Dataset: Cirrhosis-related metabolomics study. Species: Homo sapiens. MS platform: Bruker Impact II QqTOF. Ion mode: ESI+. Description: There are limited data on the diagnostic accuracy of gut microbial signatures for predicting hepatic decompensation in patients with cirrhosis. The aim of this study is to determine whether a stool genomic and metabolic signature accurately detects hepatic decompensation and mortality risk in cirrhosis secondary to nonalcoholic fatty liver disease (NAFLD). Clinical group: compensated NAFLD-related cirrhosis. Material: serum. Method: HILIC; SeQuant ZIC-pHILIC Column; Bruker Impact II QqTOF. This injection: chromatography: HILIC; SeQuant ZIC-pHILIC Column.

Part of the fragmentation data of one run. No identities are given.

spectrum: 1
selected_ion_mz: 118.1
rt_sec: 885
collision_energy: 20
m_z: [118.1]
ab: [100]

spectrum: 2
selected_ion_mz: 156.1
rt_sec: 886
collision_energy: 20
m_z: [82.1, 83.1, 93.0, 95.1, 110.1, 111.1, 156.1]
ab: [8, 27, 12, 7, 100, 8, 11]

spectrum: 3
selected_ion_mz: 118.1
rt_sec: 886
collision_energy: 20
m_z: [118.1]
ab: [100]

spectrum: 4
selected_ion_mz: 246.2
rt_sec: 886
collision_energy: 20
m_z: [88.1, 246.2]
ab: [27, 100]

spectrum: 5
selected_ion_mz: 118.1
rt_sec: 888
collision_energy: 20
m_z: [118.1]
ab: [100]

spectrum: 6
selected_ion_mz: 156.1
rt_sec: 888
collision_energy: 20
m_z: [82.1, 83.1, 93.0, 95.1, 99.0, 110.1, 111.1, 156.1]
ab: [13, 20, 11, 7, 8, 100, 9, 12]

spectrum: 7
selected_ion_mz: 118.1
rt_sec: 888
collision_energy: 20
m_z: [118.1]
ab: [100]

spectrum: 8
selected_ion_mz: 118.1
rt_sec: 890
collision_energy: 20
m_z: [118.1]
ab: [100]

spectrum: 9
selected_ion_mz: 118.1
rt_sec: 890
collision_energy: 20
m_z: [118.1]
ab: [100]

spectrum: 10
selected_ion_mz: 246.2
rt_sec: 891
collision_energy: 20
m_z: [246.2]
ab: [100]

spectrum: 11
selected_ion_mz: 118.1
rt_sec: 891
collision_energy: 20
m_z: [118.1]
ab: [100]

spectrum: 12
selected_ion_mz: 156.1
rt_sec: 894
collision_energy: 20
m_z: [82.1, 83.1, 93.0, 99.0, 110.1, 156.1]
ab: [8, 23, 10, 5, 100, 9]

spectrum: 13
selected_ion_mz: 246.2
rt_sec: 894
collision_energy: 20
m_z: [88.1, 246.2]
ab: [26, 100]

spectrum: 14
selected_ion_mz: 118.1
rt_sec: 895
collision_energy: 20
m_z: [118.1]
ab: [100]

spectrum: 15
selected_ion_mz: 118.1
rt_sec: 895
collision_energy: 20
m_z: [118.1]
ab: [100]

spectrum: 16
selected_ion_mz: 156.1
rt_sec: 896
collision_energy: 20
m_z: [82.1, 83.1, 93.0, 110.1, 111.1, 117.0, 156.1]
ab: [8, 16, 12, 100, 6, 6, 10]

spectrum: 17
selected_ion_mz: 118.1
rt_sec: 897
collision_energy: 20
m_z: [118.1]
ab: [100]

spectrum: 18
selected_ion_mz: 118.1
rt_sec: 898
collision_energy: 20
m_z: [118.1]
ab: [100]

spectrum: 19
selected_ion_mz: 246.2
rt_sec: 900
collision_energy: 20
m_z: [88.1, 246.2]
ab: [30, 100]

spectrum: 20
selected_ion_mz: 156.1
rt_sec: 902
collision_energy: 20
m_z: [83.1, 93.0, 99.0, 110.1, 111.1, 156.1]
ab: [22, 11, 7, 100, 9, 8]

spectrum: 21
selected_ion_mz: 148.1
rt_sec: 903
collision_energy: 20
m_z: [84.0]
ab: [100]

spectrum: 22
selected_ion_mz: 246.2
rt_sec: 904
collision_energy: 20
m_z: [88.1, 246.2]
ab: [32, 100]

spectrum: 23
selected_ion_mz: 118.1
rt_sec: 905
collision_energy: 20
m_z: [118.1]
ab: [100]

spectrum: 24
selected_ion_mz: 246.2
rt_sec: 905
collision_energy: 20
m_z: [88.1, 246.2]
ab: [20, 100]

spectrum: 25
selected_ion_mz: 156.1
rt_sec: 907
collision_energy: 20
m_z: [83.1, 93.0, 99.0, 110.1, 156.1]
ab: [19, 8, 9, 100, 7]

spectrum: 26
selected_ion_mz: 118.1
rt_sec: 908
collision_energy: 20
m_z: [118.1]
ab: [100]

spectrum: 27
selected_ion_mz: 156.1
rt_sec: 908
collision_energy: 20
m_z: [82.1, 83.1, 93.0, 99.0, 110.1, 156.1]
ab: [14, 19, 15, 10, 100, 7]

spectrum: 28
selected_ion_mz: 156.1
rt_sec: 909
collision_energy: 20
m_z: [83.1, 93.0, 99.0, 110.1, 156.1]
ab: [25, 10, 11, 100, 11]

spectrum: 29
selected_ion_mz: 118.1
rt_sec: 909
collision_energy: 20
m_z: [118.1]
ab: [100]

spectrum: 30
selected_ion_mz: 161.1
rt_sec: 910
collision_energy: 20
m_z: [84.1]
ab: [100]

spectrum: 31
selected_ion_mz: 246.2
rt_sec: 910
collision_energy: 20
m_z: [106.1, 246.2]
ab: [21, 100]

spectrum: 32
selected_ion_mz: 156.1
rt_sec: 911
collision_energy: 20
m_z: [82.1, 83.1, 93.0, 110.1]
ab: [13, 28, 13, 100]

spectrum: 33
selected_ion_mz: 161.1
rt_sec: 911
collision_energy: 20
m_z: [84.1]
ab: [100]

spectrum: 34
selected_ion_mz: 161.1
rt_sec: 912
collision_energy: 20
m_z: [84.1]
ab: [100]

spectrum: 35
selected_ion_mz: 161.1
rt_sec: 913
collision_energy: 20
m_z: [84.1, 130.1]
ab: [100, 36]

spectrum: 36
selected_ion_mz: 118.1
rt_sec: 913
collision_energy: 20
m_z: [118.1]
ab: [100]

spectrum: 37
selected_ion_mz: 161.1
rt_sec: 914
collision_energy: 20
m_z: [84.1, 130.1]
ab: [100, 19]

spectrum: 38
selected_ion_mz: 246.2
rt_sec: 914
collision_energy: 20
m_z: [81.1, 88.1, 246.2]
ab: [30, 32, 100]

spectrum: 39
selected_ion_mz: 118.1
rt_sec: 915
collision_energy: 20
m_z: [118.1]
ab: [100]

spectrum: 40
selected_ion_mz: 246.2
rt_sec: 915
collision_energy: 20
m_z: [88.1, 246.2]
ab: [24, 100]

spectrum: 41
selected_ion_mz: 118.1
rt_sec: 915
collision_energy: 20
m_z: [118.1]
ab: [100]

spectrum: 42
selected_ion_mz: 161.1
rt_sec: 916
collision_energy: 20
m_z: [84.1, 98.1, 130.1]
ab: [100, 17, 33]

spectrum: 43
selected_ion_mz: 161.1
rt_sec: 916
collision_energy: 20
m_z: [84.1, 130.1]
ab: [100, 32]

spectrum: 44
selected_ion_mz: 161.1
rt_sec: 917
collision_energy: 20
m_z: [84.1, 130.1, 161.1]
ab: [100, 33, 12]

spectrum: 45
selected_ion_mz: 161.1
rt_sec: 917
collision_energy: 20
m_z: [84.1, 130.1]
ab: [100, 37]

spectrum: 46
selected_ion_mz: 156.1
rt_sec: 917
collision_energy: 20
m_z: [82.1, 83.1, 93.0, 95.1, 99.0, 110.1, 156.1]
ab: [13, 33, 17, 11, 11, 100, 22]

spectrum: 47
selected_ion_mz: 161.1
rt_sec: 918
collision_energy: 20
m_z: [84.1, 98.1, 130.1]
ab: [100, 11, 28]

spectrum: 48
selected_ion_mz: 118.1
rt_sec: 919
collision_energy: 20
m_z: [118.1]
ab: [100]

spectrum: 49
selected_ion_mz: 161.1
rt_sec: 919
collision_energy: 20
m_z: [84.1, 130.1]
ab: [100, 25]

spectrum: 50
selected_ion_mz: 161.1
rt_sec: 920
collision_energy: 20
m_z: [84.1, 98.1, 130.1]
ab: [100, 10, 24]

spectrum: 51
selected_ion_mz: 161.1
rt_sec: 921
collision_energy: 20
m_z: [84.1, 98.1, 130.1]
ab: [100, 12, 20]

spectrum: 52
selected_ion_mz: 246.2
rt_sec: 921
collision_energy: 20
m_z: [246.2]
ab: [100]

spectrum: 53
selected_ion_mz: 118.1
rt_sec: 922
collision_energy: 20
m_z: [118.1]
ab: [100]

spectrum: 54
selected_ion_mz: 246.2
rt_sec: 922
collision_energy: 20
m_z: [88.1, 246.2]
ab: [22, 100]

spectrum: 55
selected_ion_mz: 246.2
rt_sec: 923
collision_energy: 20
m_z: [88.1, 106.1, 246.2]
ab: [20, 23, 100]

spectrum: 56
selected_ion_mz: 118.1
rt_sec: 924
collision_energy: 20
m_z: [118.1]
ab: [100]

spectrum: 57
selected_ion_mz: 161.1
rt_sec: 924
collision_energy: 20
m_z: [84.1, 98.1, 130.1]
ab: [100, 13, 27]

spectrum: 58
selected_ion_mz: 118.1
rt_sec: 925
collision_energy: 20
m_z: [72.1, 118.1]
ab: [29, 100]

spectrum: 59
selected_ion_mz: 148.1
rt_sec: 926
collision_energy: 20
m_z: [84.1]
ab: [100]

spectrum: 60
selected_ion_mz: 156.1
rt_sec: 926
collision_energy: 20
m_z: [83.1, 93.0, 99.0, 110.1]
ab: [19, 14, 13, 100]

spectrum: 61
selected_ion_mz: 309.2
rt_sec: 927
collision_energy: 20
m_z: [84.1]
ab: [100]

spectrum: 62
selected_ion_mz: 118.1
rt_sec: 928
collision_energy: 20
m_z: [118.1]
ab: [100]

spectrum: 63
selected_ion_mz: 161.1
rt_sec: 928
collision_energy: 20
m_z: [84.1]
ab: [100]

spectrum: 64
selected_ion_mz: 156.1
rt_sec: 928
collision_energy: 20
m_z: [83.1, 110.1, 156.1]
ab: [15, 100, 11]

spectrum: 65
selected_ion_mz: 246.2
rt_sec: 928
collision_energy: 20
m_z: [246.2]
ab: [100]

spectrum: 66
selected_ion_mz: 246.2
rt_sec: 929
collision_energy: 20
m_z: [88.1, 246.2]
ab: [38, 100]

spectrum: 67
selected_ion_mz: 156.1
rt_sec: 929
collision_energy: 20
m_z: [83.1, 93.0, 110.1, 156.1]
ab: [15, 12, 100, 14]

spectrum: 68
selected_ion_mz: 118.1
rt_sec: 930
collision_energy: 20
m_z: [118.1]
ab: [100]

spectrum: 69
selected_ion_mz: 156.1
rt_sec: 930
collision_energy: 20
m_z: [83.1, 93.0, 99.0, 110.1, 156.1]
ab: [32, 19, 26, 100, 15]

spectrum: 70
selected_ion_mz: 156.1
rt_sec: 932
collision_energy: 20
m_z: [83.1, 99.0, 110.1]
ab: [16, 17, 100]

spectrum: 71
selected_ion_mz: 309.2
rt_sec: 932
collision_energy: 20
m_z: [84.1]
ab: [100]

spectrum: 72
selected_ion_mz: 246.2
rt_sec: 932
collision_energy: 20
m_z: [246.2]
ab: [100]

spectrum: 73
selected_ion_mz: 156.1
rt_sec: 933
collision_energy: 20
m_z: [83.1, 93.0, 95.1, 99.0, 110.1]
ab: [23, 16, 13, 19, 100]

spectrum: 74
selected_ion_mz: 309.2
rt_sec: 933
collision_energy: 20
m_z: [84.1, 309.2]
ab: [100, 78]

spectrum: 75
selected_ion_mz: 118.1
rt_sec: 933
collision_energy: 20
m_z: [118.1]
ab: [100]

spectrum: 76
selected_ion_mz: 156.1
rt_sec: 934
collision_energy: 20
m_z: [82.1, 83.1, 93.0, 95.1, 99.0, 110.1]
ab: [12, 27, 18, 15, 14, 100]

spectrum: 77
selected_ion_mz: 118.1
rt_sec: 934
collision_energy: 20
m_z: [118.1]
ab: [100]

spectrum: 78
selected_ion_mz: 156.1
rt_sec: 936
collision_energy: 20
m_z: [83.1, 93.0, 99.0, 110.1, 156.1]
ab: [13, 10, 12, 100, 11]

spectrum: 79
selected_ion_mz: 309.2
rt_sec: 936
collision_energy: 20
m_z: [84.1, 128.1, 225.1, 273.2, 291.2, 309.2]
ab: [100, 38, 37, 34, 36, 84]

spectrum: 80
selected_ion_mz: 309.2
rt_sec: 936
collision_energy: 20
m_z: [84.1, 128.1, 130.1, 225.1, 273.2, 309.2]
ab: [100, 48, 47, 53, 70, 94]

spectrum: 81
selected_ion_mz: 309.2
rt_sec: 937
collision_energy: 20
m_z: [84.1, 128.1, 225.1, 273.1, 291.2, 309.2]
ab: [70, 56, 57, 57, 50, 100]

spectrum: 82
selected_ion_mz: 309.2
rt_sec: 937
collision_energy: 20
m_z: [84.1, 128.1, 225.1, 273.1, 291.2, 309.2]
ab: [99, 44, 48, 74, 64, 100]

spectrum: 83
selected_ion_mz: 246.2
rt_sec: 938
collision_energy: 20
m_z: [70.1, 88.1, 246.2]
ab: [26, 27, 100]

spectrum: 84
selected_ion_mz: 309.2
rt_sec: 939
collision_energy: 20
m_z: [84.1, 128.1, 130.1, 225.1, 273.2, 291.2, 309.2]
ab: [100, 56, 41, 27, 43, 46, 79]

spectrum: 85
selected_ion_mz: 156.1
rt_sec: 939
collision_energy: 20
m_z: [83.1, 93.0, 95.1, 99.0, 110.1]
ab: [27, 25, 15, 19, 100]

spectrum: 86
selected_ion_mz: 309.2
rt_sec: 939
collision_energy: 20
m_z: [84.1, 128.1, 130.1, 225.1, 273.2, 291.2, 309.2]
ab: [93, 39, 38, 41, 76, 44, 100]

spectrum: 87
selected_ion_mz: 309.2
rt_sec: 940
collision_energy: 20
m_z: [84.1, 128.1, 130.1, 225.1, 273.1, 291.2, 309.2]
ab: [80, 65, 30, 41, 50, 36, 100]

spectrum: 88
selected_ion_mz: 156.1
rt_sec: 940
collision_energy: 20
m_z: [82.1, 83.1, 93.0, 99.0, 110.1]
ab: [14, 21, 15, 12, 100]

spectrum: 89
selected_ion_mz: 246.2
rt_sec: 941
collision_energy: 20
m_z: [88.1, 246.2]
ab: [32, 100]

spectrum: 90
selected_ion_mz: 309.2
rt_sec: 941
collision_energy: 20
m_z: [84.1, 128.1, 130.1, 225.1, 273.1, 291.2, 309.2]
ab: [69, 55, 39, 37, 69, 42, 100]

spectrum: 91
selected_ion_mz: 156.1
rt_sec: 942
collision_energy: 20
m_z: [83.1, 93.0, 110.1]
ab: [18, 14, 100]
